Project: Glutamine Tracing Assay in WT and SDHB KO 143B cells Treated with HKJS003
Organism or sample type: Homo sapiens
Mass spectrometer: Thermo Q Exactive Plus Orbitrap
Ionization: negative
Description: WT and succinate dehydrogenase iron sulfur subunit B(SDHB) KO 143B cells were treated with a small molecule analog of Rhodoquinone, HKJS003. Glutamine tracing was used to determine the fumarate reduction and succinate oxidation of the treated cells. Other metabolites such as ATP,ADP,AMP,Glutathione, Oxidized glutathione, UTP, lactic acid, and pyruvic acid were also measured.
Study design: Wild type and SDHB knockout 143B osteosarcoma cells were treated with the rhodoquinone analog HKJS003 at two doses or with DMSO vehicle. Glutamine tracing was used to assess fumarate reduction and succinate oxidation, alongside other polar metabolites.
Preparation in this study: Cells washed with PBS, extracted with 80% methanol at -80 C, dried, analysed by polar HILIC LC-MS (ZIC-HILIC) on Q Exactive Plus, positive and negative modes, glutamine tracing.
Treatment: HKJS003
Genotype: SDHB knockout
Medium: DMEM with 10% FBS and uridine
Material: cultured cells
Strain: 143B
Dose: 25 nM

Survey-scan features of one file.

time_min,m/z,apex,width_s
8.36,91.029,6.1e5,7
8.37,302.100,5.2e5,12
8.39,231.062,3.3e6,11
8.39,175.062,1.2e6,17
8.39,466.124,9.8e5,8
8.39,129.031,4.5e5,8
8.41,193.073,3.8e7,13
8.41,194.070,2.7e7,13
8.41,144.066,1.0e6,13
8.41,170.045,7.6e5,13
8.41,149.076,7.5e5,13
8.41,133.039,4.6e5,14
8.43,188.056,3.0e7,13
8.43,189.053,1.0e7,13
8.43,191.066,6.5e6,13
8.43,192.063,4.0e6,13
8.43,133.051,2.3e6,17
8.43,192.069,1.9e6,13
8.43,148.079,1.1e6,13
8.43,176.059,6.6e5,13
8.46,431.091,5.5e5,9
8.46,341.109,6.0e5,11
8.48,106.040,8.1e6,7
8.50,83.024,1.7e6,13
8.50,82.028,8.7e5,10
8.50,91.029,8.0e5,9
8.50,108.019,4.5e5,10
8.53,261.073,1.5e6,12
8.53,136.050,6.0e5,20
8.55,106.040,5.6e6,10
8.55,131.035,9.0e5,21
8.55,76.969,7.2e5,18
8.58,129.031,7.0e5,7
8.60,74.023,2.7e6,6
8.60,107.065,1.9e6,6
8.60,286.061,5.2e5,11
8.62,306.077,4.8e7,13
8.62,311.094,4.0e7,13
8.62,307.074,9.8e6,13
8.62,309.087,6.4e6,12
8.62,150.052,6.0e6,6
8.62,104.034,4.3e6,7
8.62,94.979,4.2e6,21
8.62,313.087,2.2e6,11
8.62,105.065,1.1e6,6
8.62,132.041,9.0e5,6
8.63,312.090,2.6e7,12
8.63,310.084,3.8e6,11
8.63,272.089,7.5e5,11
8.65,130.050,1.6e6,6
8.65,277.106,6.8e5,11
8.67,88.039,1.5e6,20
8.67,91.029,6.9e5,8
8.67,131.083,5.0e5,8
8.69,74.023,6.3e6,14
8.69,104.034,5.3e6,4
8.69,106.062,1.8e6,7
8.69,116.071,1.5e6,30
8.69,133.060,8.7e5,6
8.69,80.964,6.8e5,64
8.69,152.052,6.3e5,7
8.69,78.958,4.5e5,8
8.72,128.034,6.3e6,8
8.72,104.062,7.7e5,14
8.72,105.031,6.2e5,14
8.72,75.020,5.0e5,14
8.74,151.062,1.4e8,13
8.74,152.059,1.0e8,13
8.74,146.045,4.1e7,11
8.74,147.042,2.9e7,11
8.74,149.055,2.6e7,14
8.74,150.052,1.9e7,11
8.74,106.068,1.4e7,11
8.74,107.065,1.0e7,10
8.74,214.048,9.8e6,11
8.74,150.058,6.7e6,10
8.74,102.055,4.1e6,11
8.74,105.065,2.9e6,10
8.74,130.050,2.8e6,10
8.74,178.048,2.7e6,13
8.74,103.052,2.7e6,13
8.74,132.041,2.3e6,7
8.74,88.039,1.4e6,4
8.74,114.018,8.6e5,14
8.74,154.063,7.3e5,10
8.74,130.035,6.8e5,13
8.74,103.058,6.5e5,11
8.74,105.059,5.7e5,14
8.74,156.029,4.4e5,13
8.76,174.040,4.8e7,13
8.76,133.051,1.8e7,13
8.76,178.053,1.6e7,13
8.76,175.037,1.3e7,13
8.76,179.050,1.1e7,13
8.76,177.050,4.3e6,13
8.76,104.034,4.0e6,7
8.76,129.031,3.7e6,8
8.76,137.040,1.2e6,4
8.76,130.041,9.4e5,18
8.76,129.038,8.8e5,13
